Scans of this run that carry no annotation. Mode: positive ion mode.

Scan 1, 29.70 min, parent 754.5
dominant [>25%] | 125.0, 184.1, 184.1, 185.1, 339.3, 565.8, 583.2, 724.1, 752.6, 754.6

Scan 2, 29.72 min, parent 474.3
dominant [>25%] | 63.9, 187.2, 317.0, 346.6, 425.2, 431.2, 433.2, 448.0, 471.7, 474.3

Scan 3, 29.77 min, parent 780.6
dominant [>25%] | 184.1, 485.2, 575.5, 599.5, 619.9, 780.5
intermediate [5-25%] | 71.9, 203.2, 277.1, 365.1

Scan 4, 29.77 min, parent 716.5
dominant [>25%] | 185.1, 267.1, 299.1, 339.3, 575.5, 585.3, 616.7, 619.7, 623.1, 626.3

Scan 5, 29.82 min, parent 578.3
dominant [>25%] | 161.5, 182.0, 184.1, 186.1, 237.0, 240.1, 515.9, 540.3, 545.5, 578.3

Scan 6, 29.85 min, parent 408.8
dominant [>25%] | 146.0, 218.6, 268.6, 275.5, 319.9, 323.7, 328.2, 332.5, 339.2, 395.7

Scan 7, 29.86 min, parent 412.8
dominant [>25%] | 313.1, 328.7, 337.2, 339.2, 363.2, 366.3, 367.2, 371.8, 410.3, 412.8

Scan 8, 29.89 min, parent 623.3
dominant [>25%] | 117.1, 142.9, 144.1, 177.0, 186.1, 361.3, 435.7, 575.9, 621.3, 623.3

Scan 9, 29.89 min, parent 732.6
dominant [>25%] | 144.0, 184.1, 595.5, 627.1, 643.6, 689.7, 732.5
intermediate [5-25%] | 592.3, 669.7, 732.6

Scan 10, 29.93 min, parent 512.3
dominant [>25%] | 147.0, 177.1, 181.0, 184.1, 292.0, 311.2, 311.3, 344.2, 457.2, 512.3

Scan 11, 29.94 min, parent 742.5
dominant [>25%] | 99.0, 155.0, 156.3, 184.1, 185.1, 518.5, 600.5, 601.5, 695.8, 740.5

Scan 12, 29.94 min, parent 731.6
dominant [>25%] | 123.3, 184.0, 184.1, 184.1, 526.3, 663.8, 731.6
intermediate [5-25%] | 305.0, 537.2, 706.5

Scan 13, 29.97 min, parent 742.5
dominant [>25%] | 151.2, 166.2, 184.1, 264.2, 313.3, 495.2, 601.5, 602.5, 641.1, 712.6

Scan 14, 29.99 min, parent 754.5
dominant [>25%] | 184.1, 290.6, 361.3, 464.2, 612.3, 617.2, 639.7, 648.0, 686.0, 754.5

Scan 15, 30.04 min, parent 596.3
dominant [>25%] | 90.8, 255.0, 312.3, 340.3, 407.6, 416.9, 425.3, 548.8, 594.2, 596.3

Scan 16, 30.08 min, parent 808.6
dominant [>25%] | 82.6, 184.1, 205.2, 349.2, 625.5, 666.1, 735.9, 754.1, 806.1, 808.6

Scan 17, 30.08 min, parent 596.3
dominant [>25%] | 337.3, 339.3, 352.9, 434.2, 500.2, 516.7, 517.8, 577.3, 594.5, 596.3

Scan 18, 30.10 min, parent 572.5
dominant [>25%] | 123.1, 326.4, 385.3, 396.2, 432.9, 478.3, 484.1, 489.2, 554.5, 572.5

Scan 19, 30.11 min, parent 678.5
dominant [>25%] | 71.4, 125.1, 166.9, 184.1, 340.1, 428.3, 516.4, 536.7, 640.3, 678.5

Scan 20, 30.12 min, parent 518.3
dominant [>25%] | 104.1, 184.1, 498.5, 518.3
intermediate [5-25%] | 125.0, 185.1, 332.5, 441.8, 516.3, 516.3

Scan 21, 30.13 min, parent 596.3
dominant [>25%] | 104.1, 280.1, 339.3, 427.3, 443.3, 493.6, 503.0, 517.9, 593.4, 594.5

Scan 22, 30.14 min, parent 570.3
dominant [>25%] | 264.6, 272.3, 325.2, 385.3, 394.8, 401.7, 407.3, 478.3, 500.9, 554.5

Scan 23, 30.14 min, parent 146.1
dominant [>25%] | 106.0, 122.0
intermediate [5-25%] | 68.1, 73.3, 104.0, 118.1, 132.0, 133.0, 142.0, 143.0

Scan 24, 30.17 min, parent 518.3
dominant [>25%] | 104.1, 184.1, 447.1, 457.8, 473.5, 481.9, 482.2, 516.3, 518.3, 518.5

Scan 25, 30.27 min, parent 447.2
dominant [>25%] | 284.2, 311.1, 331.2, 367.9, 397.9, 399.3, 399.8, 402.8, 405.2, 419.1

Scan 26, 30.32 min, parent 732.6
dominant [>25%] | 151.2, 183.8, 184.1, 434.2, 435.2, 503.3, 531.8, 568.6, 571.5, 732.6

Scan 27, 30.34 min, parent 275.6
dominant [>25%] | 74.0, 129.2, 159.0, 162.9, 194.1, 226.1, 235.0, 264.6, 265.6, 275.6

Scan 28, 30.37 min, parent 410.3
dominant [>25%] | 112.0, 245.6, 256.3, 275.6, 321.2, 337.2, 339.2, 357.2, 359.6, 367.4

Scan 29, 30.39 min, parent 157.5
dominant [>25%] | 107.0, 107.5, 110.0, 116.0, 116.9, 125.0, 134.0, 135.0, 138.9, 143.0

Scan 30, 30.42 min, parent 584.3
dominant [>25%] | 147.0, 239.1, 331.4, 341.3, 368.9, 516.3, 517.3, 581.3, 581.4, 582.3

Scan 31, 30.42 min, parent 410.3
dominant [>25%] | 321.2, 339.2, 357.3, 358.0, 410.3
intermediate [5-25%] | 136.9, 163.0, 247.1, 348.8, 357.2

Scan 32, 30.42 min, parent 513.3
dominant [>25%] | 147.0, 154.7, 311.3, 455.8, 456.3, 457.2, 472.3, 481.6, 492.7, 513.3

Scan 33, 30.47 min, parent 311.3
dominant [>25%] | 120.0, 138.5, 176.7, 201.9, 266.6, 267.1, 275.6, 287.5, 292.3, 295.6

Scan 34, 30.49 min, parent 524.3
dominant [>25%] | 220.4, 339.3, 341.3, 385.3, 448.9, 458.8, 478.4, 499.0, 501.3, 509.3

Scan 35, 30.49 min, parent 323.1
dominant [>25%] | 47.0, 203.8, 233.4, 255.9, 266.6, 269.7, 291.7, 297.9, 311.2, 323.1

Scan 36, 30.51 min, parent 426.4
dominant [>25%] | 138.1, 146.6, 258.9, 264.9, 274.6, 279.6, 337.6, 378.3, 385.5, 426.4

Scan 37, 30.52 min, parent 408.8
dominant [>25%] | 107.0, 119.0, 177.0, 266.6, 285.7, 313.2, 321.2, 384.5, 385.8, 394.7

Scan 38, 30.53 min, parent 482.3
dominant [>25%] | 61.3, 125.0, 184.1, 269.9, 288.1, 326.9, 443.7, 454.2, 463.2, 482.3

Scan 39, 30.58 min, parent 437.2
dominant [>25%] | 95.1, 166.5, 169.0, 276.0, 313.6, 344.1, 346.9, 415.2, 421.8, 437.2

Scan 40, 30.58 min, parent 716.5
dominant [>25%] | 59.8, 104.1, 122.1, 184.1, 251.3, 339.3, 421.1, 479.2, 711.7, 716.5

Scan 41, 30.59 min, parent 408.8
dominant [>25%] | 256.7, 257.6, 266.6, 293.2, 315.2, 329.2, 337.2, 339.2, 352.9, 395.8

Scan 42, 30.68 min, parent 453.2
dominant [>25%] | 453.2
intermediate [5-25%] | 124.0, 159.7, 224.9, 279.1, 311.3, 365.6, 407.6, 415.3, 435.3

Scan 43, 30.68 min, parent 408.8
dominant [>25%] | 144.8, 250.4, 337.2, 339.2, 352.9, 369.5, 374.7, 384.1, 385.3, 408.8

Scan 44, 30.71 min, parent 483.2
dominant [>25%] | 119.1, 119.1, 184.1, 184.1, 281.1, 375.9, 393.6, 403.0, 407.7, 444.7

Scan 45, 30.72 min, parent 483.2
dominant [>25%] | 119.1, 157.5, 161.1, 184.1, 287.6, 315.5, 415.2, 444.7, 460.8, 481.6

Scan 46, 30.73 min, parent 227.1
dominant [>25%] | 128.0, 163.9, 166.5, 167.0, 179.0, 193.6, 213.1, 216.7, 221.1, 222.2

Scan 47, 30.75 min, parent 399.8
dominant [>25%] | 152.4, 293.2, 321.2, 339.2, 358.2, 362.5, 377.3, 377.7, 379.3, 399.8

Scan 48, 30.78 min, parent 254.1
dominant [>25%] | 67.7, 165.9, 178.0, 194.1, 217.9, 227.1, 227.1, 236.1, 236.6, 245.1

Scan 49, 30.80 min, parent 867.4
dominant [>25%] | 453.2
intermediate [5-25%] | 398.6, 452.9, 454.2, 454.2, 454.2, 455.2, 456.2, 820.3, 860.7

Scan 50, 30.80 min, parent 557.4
dominant [>25%] | 184.1, 215.1, 267.1, 284.3, 371.2, 413.1, 468.9, 490.3, 557.4, 557.4

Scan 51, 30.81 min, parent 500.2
dominant [>25%] | 143.1, 155.1, 168.0, 235.5, 247.1, 333.9, 418.0, 444.2, 493.7, 494.8

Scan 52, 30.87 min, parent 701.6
dominant [>25%] | 184.1, 184.1, 194.9, 265.2, 435.3, 495.4, 595.5, 649.0, 658.2, 663.2

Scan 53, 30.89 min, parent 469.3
dominant [>25%] | 323.3, 327.6, 339.2, 357.2, 366.4, 399.7, 402.8, 414.8, 417.7, 469.3

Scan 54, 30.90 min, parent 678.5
dominant [>25%] | 144.0, 184.1, 300.1, 305.9, 423.8, 639.3, 643.4, 662.2, 676.5, 678.5

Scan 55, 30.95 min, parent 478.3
dominant [>25%] | 337.3, 338.3
intermediate [5-25%] | 94.1, 229.0, 337.3, 412.7, 450.2, 469.2, 475.9, 478.3

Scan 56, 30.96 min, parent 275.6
dominant [>25%] | 117.0, 120.5, 183.9, 196.5, 198.9, 211.0, 217.1, 235.0, 248.9, 275.6

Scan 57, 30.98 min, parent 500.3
dominant [>25%] | 111.1, 137.1, 310.6, 324.6, 337.3, 338.3, 339.2, 445.7, 463.3, 500.3

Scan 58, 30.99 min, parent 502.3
dominant [>25%] | 164.0, 165.2, 246.7, 334.6, 361.3, 362.3, 443.2, 466.7, 493.8, 500.3

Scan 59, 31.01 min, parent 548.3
dominant [>25%] | 239.0, 267.2, 284.3, 394.8, 464.0, 505.2, 506.2, 515.2, 545.7, 548.3

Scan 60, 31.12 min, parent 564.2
dominant [>25%] | 184.1
intermediate [5-25%] | 211.0, 291.6, 363.1, 399.8, 438.3, 455.0, 503.2, 521.2, 522.1

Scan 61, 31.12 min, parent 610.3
dominant [>25%] | 104.1, 158.1, 272.0, 316.1, 337.3, 367.2, 503.2, 504.2, 521.2, 542.3

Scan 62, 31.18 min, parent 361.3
dominant [>25%] | 91.1, 135.1, 138.5, 184.1, 240.1, 279.7, 280.2, 303.9, 307.0, 361.4

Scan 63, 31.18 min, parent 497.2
dominant [>25%] | 104.1, 184.1, 195.9, 304.2, 361.3, 385.9, 403.2, 449.7, 466.6, 494.3

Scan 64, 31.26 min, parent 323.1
dominant [>25%] | 204.0, 275.1, 279.6, 281.9, 288.7, 290.7, 291.6, 299.0, 310.9, 323.1

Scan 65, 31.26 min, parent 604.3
dominant [>25%] | 104.1, 250.0, 294.1, 507.2, 527.2, 536.7, 542.2, 602.3, 602.3, 604.3

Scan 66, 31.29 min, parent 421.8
dominant [>25%] | 51.4, 201.2, 215.1, 318.4, 339.2, 340.9, 399.8, 404.9, 408.8, 408.8

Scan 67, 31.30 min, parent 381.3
dominant [>25%] | 138.5, 169.1, 283.8, 333.7, 335.6, 337.6, 344.2, 345.1, 358.6, 381.3

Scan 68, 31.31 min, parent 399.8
dominant [>25%] | 211.0, 262.6, 330.1, 331.2, 337.2, 339.2, 343.2, 377.1, 379.3, 399.8

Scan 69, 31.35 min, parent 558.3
dominant [>25%] | 462.3, 463.3, 480.3
intermediate [5-25%] | 126.0, 145.1, 161.1, 355.3, 481.3, 498.2, 498.3

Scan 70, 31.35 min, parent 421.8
dominant [>25%] | 163.0, 215.1, 248.2, 271.6, 311.2, 339.2, 350.8, 399.8, 400.3, 408.8

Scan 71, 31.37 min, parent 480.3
dominant [>25%] | 184.1, 337.3, 397.5
intermediate [5-25%] | 104.1, 291.6, 303.6, 394.7, 413.6, 433.1, 433.7

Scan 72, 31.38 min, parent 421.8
dominant [>25%] | 74.5, 215.1, 254.6, 313.2, 339.2, 340.2, 355.2, 377.7, 379.1, 399.8

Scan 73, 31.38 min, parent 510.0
dominant [>25%] | 303.1, 318.6, 327.3, 337.9, 373.5, 410.6, 454.7, 476.1, 507.3, 507.5

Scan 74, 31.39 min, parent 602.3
dominant [>25%] | 138.2, 216.0, 338.2, 341.3, 415.8, 441.1, 541.2, 542.2, 543.3, 602.3

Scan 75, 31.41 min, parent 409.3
dominant [>25%] | 125.0, 163.0, 198.9, 228.9, 321.2, 337.2, 339.2, 341.8, 343.2, 385.1

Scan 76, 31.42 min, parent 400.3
dominant [>25%] | 118.9, 283.1, 298.6, 311.2, 319.2, 321.2, 330.1, 339.2, 340.2, 343.2

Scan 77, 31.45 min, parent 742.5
dominant [>25%] | 107.1, 184.1, 556.6, 599.6, 600.5, 601.5, 602.5, 683.7, 706.1, 740.5

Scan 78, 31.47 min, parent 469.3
dominant [>25%] | 259.1, 321.2, 407.1, 469.3
intermediate [5-25%] | 152.1, 181.2, 399.8, 420.2, 421.0, 469.4

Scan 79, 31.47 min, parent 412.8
dominant [>25%] | 321.2, 339.2, 340.2
intermediate [5-25%] | 164.0, 257.0, 337.2, 343.2, 361.0, 406.6, 412.8

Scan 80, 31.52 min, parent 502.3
dominant [>25%] | 240.5, 283.6, 285.9, 314.9, 361.3, 362.3, 419.2, 457.3, 468.8, 500.3

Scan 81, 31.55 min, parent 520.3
dominant [>25%] | 171.3, 180.0, 184.1, 339.3, 349.6, 461.1, 499.2, 503.2, 507.5, 520.3

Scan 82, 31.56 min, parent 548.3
dominant [>25%] | 505.2, 548.3
intermediate [5-25%] | 99.0, 189.0, 195.0, 208.0, 366.3, 371.8, 441.3, 514.0

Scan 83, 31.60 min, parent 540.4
dominant [>25%] | 166.1, 212.8, 270.3, 462.3, 476.9, 498.5, 502.7, 507.5, 511.8, 540.4

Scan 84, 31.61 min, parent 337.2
dominant [>25%] | 337.2
intermediate [5-25%] | 99.8, 142.1, 165.0, 169.0, 258.6, 310.9, 312.9, 315.8, 335.0

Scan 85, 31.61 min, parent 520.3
dominant [>25%] | 184.1, 447.3, 498.5, 503.2, 520.3
intermediate [5-25%] | 72.1, 168.1, 170.7, 352.3, 474.3

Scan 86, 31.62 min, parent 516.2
dominant [>25%] | 104.1, 125.0, 135.1, 175.1, 184.1, 193.0, 277.1, 474.2, 513.3, 516.3

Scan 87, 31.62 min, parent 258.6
dominant [>25%] | 102.9, 108.1, 136.9, 154.9, 173.0, 193.0, 211.0, 229.0, 235.0, 257.1

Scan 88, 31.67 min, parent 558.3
dominant [>25%] | 147.1, 155.8, 337.2, 455.2, 462.3, 480.3, 481.3, 498.3, 517.3, 539.5

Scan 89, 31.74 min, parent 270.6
dominant [>25%] | 90.6, 136.9, 149.6, 193.0, 217.1, 221.9, 229.0, 240.1, 244.0, 254.1

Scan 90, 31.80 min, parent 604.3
dominant [>25%] | 82.0, 104.1, 134.9, 151.1, 184.1, 237.0, 276.7, 315.7, 337.2, 602.3

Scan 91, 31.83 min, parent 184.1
dominant [>25%] | 105.0, 106.0, 111.5, 125.0, 143.5, 144.0, 165.0, 184.1, 184.1
intermediate [5-25%] | 125.0

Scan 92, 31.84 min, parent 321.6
dominant [>25%] | 138.5, 152.1, 231.1, 232.9, 233.1, 279.7, 294.8, 309.7, 321.2, 321.6

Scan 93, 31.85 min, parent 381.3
dominant [>25%] | 171.1, 291.6, 381.3
intermediate [5-25%] | 127.0, 154.3, 205.5, 270.6, 279.7, 285.2, 338.6

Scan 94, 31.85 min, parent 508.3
dominant [>25%] | 184.1, 197.1, 374.9, 380.5, 400.2, 407.1, 420.2, 488.6, 508.3, 508.3

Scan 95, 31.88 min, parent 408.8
dominant [>25%] | 279.6, 292.2, 318.6, 321.2, 331.2, 337.2, 339.2, 357.2, 385.8, 396.3

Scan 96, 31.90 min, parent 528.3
dominant [>25%] | 66.9, 92.0, 341.3, 385.3, 387.3, 388.3, 391.3, 408.8, 437.6, 526.3

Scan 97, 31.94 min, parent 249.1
dominant [>25%] | 185.6, 194.1, 198.9, 200.9, 203.1, 221.2, 221.6, 231.6, 239.1, 249.1

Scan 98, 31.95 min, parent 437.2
dominant [>25%] | 138.5, 163.6, 291.6, 320.2, 385.0, 385.3, 399.3, 402.6, 423.8, 437.2

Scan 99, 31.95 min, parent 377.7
dominant [>25%] | 134.6, 135.1, 144.0, 197.0, 292.1, 320.2, 339.9, 357.3, 359.8, 369.7

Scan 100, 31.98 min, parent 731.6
dominant [>25%] | 184.1
intermediate [5-25%] | 105.1, 114.3, 143.1, 185.1, 416.7, 556.6, 648.8, 670.9, 731.6

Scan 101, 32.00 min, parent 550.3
dominant [>25%] | 219.2, 220.2, 413.8, 416.3, 437.8, 468.3, 481.9, 548.0, 548.5, 550.3

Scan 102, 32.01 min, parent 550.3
dominant [>25%] | 55.8, 164.0, 219.2, 243.2, 270.3, 291.9, 510.0, 514.3, 548.5, 550.3

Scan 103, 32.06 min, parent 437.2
dominant [>25%] | 154.3, 287.6, 296.1, 302.6, 343.2, 352.1, 371.2, 436.8, 437.2, 437.3

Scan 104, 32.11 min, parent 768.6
dominant [>25%] | 105.1, 184.1, 188.1, 341.3, 342.3, 484.3, 627.5, 628.5, 729.6, 768.6

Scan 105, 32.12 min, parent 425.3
dominant [>25%] | 184.1, 203.1, 207.0, 216.3, 252.6, 326.9, 378.3, 385.1, 423.3, 425.3

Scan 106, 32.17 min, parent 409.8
dominant [>25%] | 181.0, 321.2, 337.2, 339.2, 343.2, 357.2, 358.2
intermediate [5-25%] | 304.5, 313.2, 378.3

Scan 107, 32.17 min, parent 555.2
dominant [>25%] | 169.1, 230.4, 264.3, 307.2, 319.2, 338.3, 480.3, 495.3, 537.2, 555.2

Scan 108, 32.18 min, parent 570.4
dominant [>25%] | 184.1, 282.3, 399.8, 567.4, 570.4
intermediate [5-25%] | 168.0, 224.5, 292.2, 327.2, 404.8

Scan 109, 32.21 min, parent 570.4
dominant [>25%] | 73.5, 104.1, 184.1, 184.1, 266.2, 435.8, 452.2, 479.3, 506.2, 570.4

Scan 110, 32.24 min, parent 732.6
dominant [>25%] | 184.1, 185.1
intermediate [5-25%] | 86.0, 255.9, 547.8, 661.7, 712.9, 730.4, 732.6, 732.6

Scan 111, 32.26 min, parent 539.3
dominant [>25%] | 104.1, 149.0, 442.5, 470.9, 493.2, 493.7, 498.5, 521.3, 532.7, 539.3

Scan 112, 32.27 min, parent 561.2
dominant [>25%] | 309.7, 392.8, 420.3, 421.2, 443.4, 476.2, 518.0, 549.3, 559.4, 561.2

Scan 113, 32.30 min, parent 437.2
dominant [>25%] | 201.0, 216.4, 239.1, 288.7, 324.1, 331.5, 390.9, 401.2, 416.6, 437.2

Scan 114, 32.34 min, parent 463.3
dominant [>25%] | 184.1, 413.5, 416.2, 418.5, 421.4, 428.0, 450.1, 460.8, 461.2, 463.3

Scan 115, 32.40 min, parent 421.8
dominant [>25%] | 152.0, 181.0, 239.6, 311.2, 313.2, 321.2, 339.2, 349.5, 401.3, 408.8

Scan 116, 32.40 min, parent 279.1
dominant [>25%] | 69.8, 121.6, 131.0, 229.4, 236.7, 258.7, 262.9, 277.2, 277.2, 279.1

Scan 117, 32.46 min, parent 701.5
dominant [>25%] | 176.4, 184.1, 226.9, 280.2, 367.8, 485.3, 495.2, 526.7, 701.6
intermediate [5-25%] | 570.3

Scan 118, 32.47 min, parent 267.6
dominant [>25%] | 53.3, 111.1, 129.5, 138.5, 167.5, 184.1, 203.6, 221.7, 229.0, 240.1

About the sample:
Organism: Mus musculus
Acquired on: maXis
Material: intestine
Data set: Autism MIA mouse model 20140808
